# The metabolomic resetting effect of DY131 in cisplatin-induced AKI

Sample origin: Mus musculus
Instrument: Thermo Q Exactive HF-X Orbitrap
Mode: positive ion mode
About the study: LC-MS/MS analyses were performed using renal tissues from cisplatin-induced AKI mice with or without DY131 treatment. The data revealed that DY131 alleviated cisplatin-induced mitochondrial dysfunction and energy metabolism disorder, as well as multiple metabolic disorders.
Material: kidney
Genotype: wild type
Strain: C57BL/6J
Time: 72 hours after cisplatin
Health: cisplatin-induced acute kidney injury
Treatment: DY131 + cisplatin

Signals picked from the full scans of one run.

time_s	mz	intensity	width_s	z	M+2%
487	321.1	1.0e5	6	-	-
487	153.1	7.0e4	12	-	-
487	276.1	2.3e4	6	-	-
487	628.1	2.2e4	7	-	-
487	175.1	9.4e3	5	-	-
488	263.1	1.6e5	5	-	-
488	856.1	3.1e4	6	-	-
488	300.0	1.8e4	13	-	-
488	361.1	1.7e4	6	-	-
489	159.1	6.5e4	5	-	-
489	236.1	4.2e4	8	-	-
489	134.0	2.7e4	9	-	-
489	181.2	2.6e4	27	-	-
490	314.1	2.1e4	4	-	-
491	228.2	4.4e4	18	-	-
491	405.0	2.9e4	4	-	-
492	229.1	2.6e4	6	-	-
493	288.2	2.0e5	10	-	-
493	425.0	1.4e5	6	1	-
493	443.0	5.6e4	5	-	-
493	221.0	4.0e4	13	-	-
493	328.2	2.8e4	11	-	-
494	272.1	2.6e5	6	-	-
494	370.1	1.9e5	7	-	-
494	399.1	1.2e5	13	-	-
494	337.1	5.0e4	21	-	-
494	200.1	3.0e4	8	-	-
495	276.2	8.6e4	8	-	-
495	329.1	3.6e4	11	-	-
496	605.3	1.7e5	4	-	-
496	198.1	1.2e5	12	-	-
496	209.2	7.5e4	27	-	-
497	140.0	1.7e5	11	-	-
497	139.1	6.9e4	36	-	-
497	284.2	6.2e4	22	-	-
497	155.1	3.7e4	118	-	-
497	105.1	3.4e4	8	-	-
498	86.1	4.1e5	9	-	-
498	166.0	2.2e5	8	-	-
498	183.4	2.1e5	8	-	-
498	184.8	2.0e5	7	-	-
498	389.1	1.0e5	7	-	-
498	427.1	8.8e4	5	-	-
498	236.1	7.3e4	26	-	-
498	441.0	6.7e4	11	-	-
498	74.1	5.6e4	11	-	-
498	212.2	4.9e4	37	-	-
499	258.1	4.1e5	32	-	-
499	99.0	2.2e5	12	-	-
499	319.2	1.9e5	5	-	-
499	381.0	1.4e5	4	-	-
499	342.0	1.1e5	7	-	-
500	240.1	3.5e5	18	-	-
500	366.1	7.8e4	8	-	-
501	405.0	1.9e5	4	-	-
501	238.1	1.3e5	5	-	-
501	255.1	1.2e5	11	-	-
501	338.2	4.7e4	7	-	-
502	378.0	1.7e5	5	-	-
502	312.0	6.5e4	6	-	-
502	349.1	4.9e4	10	-	-
502	364.1	3.6e4	8	-	-
502	419.3	3.0e4	10	-	-
503	318.2	1.2e5	4	-	-
503	151.1	2.8e4	9	-	-
504	292.0	6.5e4	3	-	-
504	565.0	4.4e4	4	-	-
504	224.1	3.7e4	11	-	-
504	105.1	2.3e4	5	-	-
504	281.0	1.9e4	30	-	-
505	139.1	6.2e4	6	-	-
505	274.2	6.1e4	7	-	-
505	159.1	3.5e4	13	-	-
505	266.1	2.1e4	12	-	-
506	304.2	3.7e5	6	-	-
506	183.4	7.0e4	7	-	-
506	203.1	4.9e4	7	-	-
506	196.0	2.7e4	7	-	-
506	164.0	2.3e4	12	-	-
507	550.0	1.9e5	4	-	-
507	508.0	7.5e4	5	-	-
507	414.2	2.7e4	8	-	-
507	460.0	2.5e4	5	-	-
507	298.1	2.1e4	8	-	-
507	191.1	1.9e4	5	-	-
507	210.2	1.8e4	9	-	-
507	197.1	1.7e4	6	-	-
508	256.1	2.8e5	9	-	-
508	177.1	2.6e4	10	-	-
508	270.1	1.4e4	41	-	-
509	254.0	9.9e4	6	-	-
509	150.1	3.2e4	21	-	-
509	350.1	2.7e4	6	-	-
509	302.2	1.9e4	9	-	-
509	334.1	1.7e4	13	-	-
509	176.1	1.2e4	18	-	-
510	695.0	6.5e4	4	-	-
510	694.7	6.4e4	4	-	-
510	332.1	2.4e4	6	-	-
511	276.1	1.0e5	4	-	-
511	425.0	6.8e4	8	-	-
511	316.2	4.4e4	4	-	-
511	85.1	3.0e4	109	-	-
511	82.1	2.3e4	8	-	-
511	336.1	1.8e4	12	-	-
511	179.0	1.3e4	7	-	-
511	215.1	1.3e4	13	-	-
512	345.1	3.8e5	6	1	-
512	379.0	1.2e5	4	-	-
512	223.1	9.6e4	5	-	-
512	423.1	2.2e4	7	-	-
512	368.1	2.1e4	5	-	-
512	191.0	1.8e4	28	-	-
513	195.1	5.5e4	11	-	-
513	326.2	2.4e4	6	-	-
513	131.1	1.4e4	15	-	-
514	464.1	8.3e4	4	-	-
514	209.2	4.2e4	8	-	-
514	894.1	3.4e4	4	-	-
514	284.2	2.9e4	46	-	-
514	168.1	2.3e4	11	-	-
515	893.8	5.1e4	4	-	-
515	619.3	3.8e4	4	-	-
515	200.1	3.2e4	11	-	-
515	894.5	2.4e4	5	-	-
516	566.0	1.1e5	4	-	-
516	458.0	4.2e4	6	-	-
516	391.1	2.5e4	4	-	-
516	412.1	1.8e4	6	-	-
517	394.1	1.1e5	5	-	-
517	955.5	9.1e4	3	-	-
517	955.8	7.5e4	5	-	-
517	955.2	5.1e4	5	-	-
517	81.0	1.1e4	20	-	-
518	363.1	1.8e5	4	-	-
518	474.8	5.2e4	4	-	-
518	361.1	2.5e4	8	-	-
518	277.1	2.5e4	23	-	-
518	179.1	1.7e4	10	-	-
518	325.1	1.7e4	10	-	-
518	299.2	1.6e4	29	-	-
518	888.8	2.0e4	7	-	-
518	210.2	1.8e4	6	-	-
518	244.2	1.8e4	7	-	-
518	302.9	1.6e4	11	-	-
518	335.1	8.3e3	7	-	-
520	442.7	2.0e4	5	-	-
520	82.1	1.6e4	9	-	-
520	221.1	1.1e4	8	-	-
521	285.1	1.1e5	13	-	-
521	178.1	1.2e4	17	-	-
521	359.1	1.2e4	14	-	-
522	375.2	1.3e5	4	-	-
522	1036.8	8.2e4	3	-	-
522	139.1	5.3e4	11	-	-
523	948.5	2.9e5	4	-	-
523	948.2	2.3e5	4	1	-
523	948.7	2.0e5	3	-	-
523	205.2	1.3e5	20	-	-
523	948.0	1.3e5	4	1	-
523	133.1	4.9e4	13	-	-
524	200.1	3.2e4	10	-	-
525	210.1	1.5e4	7	-	-
525	179.1	1.1e4	5	-	-
526	484.3	3.2e5	4	1	-
526	288.3	2.0e5	12	-	-
526	209.2	4.4e4	12	-	-
526	391.1	1.4e4	4	-	-
527	664.8	1.8e5	6	1	-
527	665.3	1.4e5	6	1	-
527	139.1	5.4e4	4	-	-
527	673.3	3.9e4	6	-	-
527	381.7	3.1e4	6	-	-
528	317.0	3.2e4	40	-	-
528	325.2	2.8e4	16	-	-
528	322.2	2.5e4	51	-	-
528	135.1	1.4e4	16	-	-
528	295.1	1.0e4	8	-	-
529	236.1	5.7e4	9	-	-
529	242.2	2.4e4	12	-	-
529	373.9	2.3e4	36	-	-
529	174.5	1.6e4	9	-	-
529	382.2	1.1e4	6	-	-
530	165.0	1.7e5	10	-	-
530	158.1	1.0e5	11	-	-
530	197.1	5.3e4	9	-	-
530	279.7	4.6e4	6	-	-
530	309.2	2.1e4	53	-	-
530	221.1	1.9e4	13	-	-
530	179.1	1.2e4	9	-	-
530	380.9	1.1e4	17	-	-
531	110.1	2.5e5	91	-	-
531	328.7	2.0e5	4	-	-
531	329.2	7.3e4	4	-	-
531	115.1	3.0e4	94	-	-
531	253.1	1.5e4	18	-	-
531	276.0	9.9e3	14	-	-
532	268.1	2.0e4	38	-	-
532	709.9	1.4e4	4	-	-
533	142.0	8.7e4	22	-	-
